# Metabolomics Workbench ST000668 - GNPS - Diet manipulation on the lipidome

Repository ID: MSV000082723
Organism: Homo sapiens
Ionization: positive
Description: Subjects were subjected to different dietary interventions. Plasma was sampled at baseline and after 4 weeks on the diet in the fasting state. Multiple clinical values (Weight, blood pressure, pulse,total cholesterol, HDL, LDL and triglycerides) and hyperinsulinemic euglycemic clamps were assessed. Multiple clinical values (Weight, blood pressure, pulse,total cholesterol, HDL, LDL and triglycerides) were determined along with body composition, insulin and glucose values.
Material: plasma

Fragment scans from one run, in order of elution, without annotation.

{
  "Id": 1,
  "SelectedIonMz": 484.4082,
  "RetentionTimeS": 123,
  "ms2": [[133.0863,8],[177.1111,8],[283.1741,71],[465.3779,19],[480.3439,7],[482.3613,16],[482.4037,100],[484.4110,10]]
}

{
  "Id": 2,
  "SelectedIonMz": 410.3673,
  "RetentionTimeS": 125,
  "ms2": [[59.0628,39],[283.2638,100],[289.2870,11],[299.2585,10],[335.2991,31],[352.3178,49],[402.3598,86],[403.2113,13],[404.1371,11],[410.3722,11]]
}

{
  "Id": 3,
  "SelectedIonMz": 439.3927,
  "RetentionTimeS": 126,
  "ms2": [[133.0867,16],[177.1119,6],[239.1489,100],[240.1520,15],[283.2628,6],[402.3581,9],[421.3505,27],[422.3560,12],[433.1549,16]]
}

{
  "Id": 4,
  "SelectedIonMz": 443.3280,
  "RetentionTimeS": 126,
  "ms2": [[239.1488,82],[240.1521,22],[283.2621,6],[402.3559,11],[421.3519,29],[422.3542,20],[433.1528,16],[438.3780,47],[439.3790,30],[443.3326,100]]
}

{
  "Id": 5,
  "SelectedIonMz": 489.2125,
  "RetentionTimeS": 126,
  "ms2": [[239.1476,21],[321.0287,14],[377.0918,31],[421.3533,9],[433.1531,29],[438.3789,16],[439.3813,16],[443.3319,74],[487.3597,100],[489.2165,19]]
}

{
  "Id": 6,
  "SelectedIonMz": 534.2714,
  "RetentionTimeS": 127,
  "ms2": [[184.0730,35],[433.1528,18],[492.3438,11],[510.3546,100],[534.2744,10]]
}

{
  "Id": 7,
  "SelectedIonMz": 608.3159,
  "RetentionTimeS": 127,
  "ms2": [[184.0731,15],[377.0894,9],[433.1517,49],[492.3457,12],[510.3542,100],[534.2734,17],[608.3193,7]]
}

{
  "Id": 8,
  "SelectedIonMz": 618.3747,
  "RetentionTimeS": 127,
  "ms2": [[88.1132,33],[184.0725,3],[377.0919,3],[433.1529,16],[492.3411,5],[510.3539,44],[534.2729,8],[534.3425,2],[608.3223,8],[618.3768,100]]
}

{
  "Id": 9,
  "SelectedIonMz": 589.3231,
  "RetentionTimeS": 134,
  "ms2": [[59.0631,17],[263.1277,3],[397.2010,3],[411.1799,2],[531.2726,27],[576.3300,33],[589.3260,100]]
}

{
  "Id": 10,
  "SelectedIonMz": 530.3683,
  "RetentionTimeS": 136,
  "ms2": [[184.0735,15],[327.2849,4],[492.3392,9],[510.3525,100],[519.3991,4],[530.3708,10]]
}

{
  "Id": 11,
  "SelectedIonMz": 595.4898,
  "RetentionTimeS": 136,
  "ms2": [[510.3525,35],[530.3649,6],[553.2520,100],[569.2257,19]]
}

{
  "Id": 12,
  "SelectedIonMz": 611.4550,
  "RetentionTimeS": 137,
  "ms2": [[313.2014,6],[331.2129,6],[510.3508,28],[551.4290,10],[553.2528,100],[569.2298,14],[595.4211,4]]
}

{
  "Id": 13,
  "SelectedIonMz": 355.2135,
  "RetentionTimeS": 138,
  "ms2": [[133.0881,7],[151.0962,100],[313.2036,6],[331.2086,11],[333.3009,12],[350.3289,9],[355.2138,4]]
}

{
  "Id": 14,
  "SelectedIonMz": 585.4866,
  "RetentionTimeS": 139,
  "ms2": [[133.0857,22],[177.1113,20],[184.0723,12],[341.3037,8],[371.2267,100],[372.2319,16],[487.2754,21],[506.3502,8],[524.3697,82],[546.3500,67]]
}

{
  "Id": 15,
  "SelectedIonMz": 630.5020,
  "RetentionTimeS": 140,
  "ms2": [[177.1121,5],[371.2265,6],[415.2523,29],[524.3668,4],[546.3483,5],[584.4689,15],[585.4755,11],[617.4733,33],[628.4979,100],[630.5013,13]]
}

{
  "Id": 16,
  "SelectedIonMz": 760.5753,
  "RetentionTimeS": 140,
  "ms2": [[415.2519,24],[416.2566,5],[417.2542,5],[584.4710,18],[585.4716,7],[617.4742,33],[628.4969,100],[630.3770,7],[630.5032,35],[760.5739,26]]
}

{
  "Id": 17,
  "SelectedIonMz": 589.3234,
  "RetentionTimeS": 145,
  "ms2": [[59.0629,6],[327.2006,31],[523.4174,8],[540.4443,100],[589.3242,26]]
}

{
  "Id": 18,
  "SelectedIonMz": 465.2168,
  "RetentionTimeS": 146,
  "ms2": [[131.0854,31],[223.1487,20],[235.1478,80],[237.1628,59],[253.2329,17],[331.1445,87],[335.2913,100],[352.1461,20],[352.3190,91],[361.2180,17]]
}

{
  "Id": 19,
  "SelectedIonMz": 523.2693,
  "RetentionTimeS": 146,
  "ms2": [[59.0638,47],[184.0730,26],[223.1454,37],[235.1471,100],[317.2867,26],[331.1512,42],[352.3183,77],[352.3513,44],[403.2101,96],[481.2195,32]]
}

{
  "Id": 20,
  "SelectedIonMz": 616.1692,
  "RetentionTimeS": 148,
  "ms2": [[377.0905,12],[433.1529,5],[537.1917,13],[545.3996,100],[554.2561,25],[557.1606,7],[616.1736,49]]
}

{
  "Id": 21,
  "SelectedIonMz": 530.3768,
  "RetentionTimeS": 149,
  "ms2": [[184.0722,29],[185.0750,7],[186.0764,5],[471.3049,7],[506.3578,13],[508.3615,8],[524.3677,63],[526.3728,100],[530.3735,25]]
}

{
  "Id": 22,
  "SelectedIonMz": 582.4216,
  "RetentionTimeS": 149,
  "ms2": [[184.0722,13],[487.2770,32],[506.3583,5],[524.3680,100],[546.3497,49],[562.3240,13],[582.4205,10]]
}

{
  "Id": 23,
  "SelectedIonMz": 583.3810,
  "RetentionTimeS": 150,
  "ms2": [[184.0719,5],[219.1735,100],[487.2752,6],[524.3682,53],[525.3718,21],[546.3503,11],[583.3818,43]]
}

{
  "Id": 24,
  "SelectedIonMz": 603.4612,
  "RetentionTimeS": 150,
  "ms2": [[219.1734,100],[524.3680,23],[525.3702,27],[546.3477,5],[583.3825,52]]
}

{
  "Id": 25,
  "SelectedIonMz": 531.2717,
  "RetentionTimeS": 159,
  "ms2": [[119.0855,100],[133.0633,19],[195.1219,32],[239.1481,33],[263.1258,7],[391.3394,23],[408.3647,11],[435.3679,12],[452.3899,23],[531.2715,64]]
}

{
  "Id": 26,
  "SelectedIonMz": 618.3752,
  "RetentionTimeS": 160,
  "ms2": [[119.0849,8],[263.1261,14],[391.3429,8],[397.1993,12],[411.1811,8],[452.3936,10],[531.2706,100],[533.2787,7],[550.3846,20],[576.3256,26]]
}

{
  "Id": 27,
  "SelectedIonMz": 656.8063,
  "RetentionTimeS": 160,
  "ms2": [[531.2722,100],[550.3834,15],[576.3261,26],[581.2413,15],[582.2460,9],[583.2463,29],[637.3035,58],[639.3098,89],[640.3121,11],[654.3281,11]]
}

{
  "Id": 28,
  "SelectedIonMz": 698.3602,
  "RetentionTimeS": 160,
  "ms2": [[531.2717,31],[576.3328,12],[581.2397,22],[582.2430,24],[583.2479,25],[637.3013,51],[638.3052,100],[639.3071,56],[659.2829,55],[675.2565,89]]
}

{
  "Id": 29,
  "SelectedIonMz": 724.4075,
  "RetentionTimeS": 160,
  "ms2": [[88.1132,20],[531.2716,4],[581.2399,4],[582.2430,6],[637.2991,8],[638.3036,22],[639.3077,7],[659.2844,10],[675.2586,12],[724.4062,100]]
}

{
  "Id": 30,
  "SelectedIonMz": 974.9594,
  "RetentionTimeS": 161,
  "ms2": [[581.2401,9],[637.3027,70],[638.3065,23],[639.3079,7],[654.3279,14],[659.2842,46],[660.2872,7],[675.2574,5],[724.4065,100]]
}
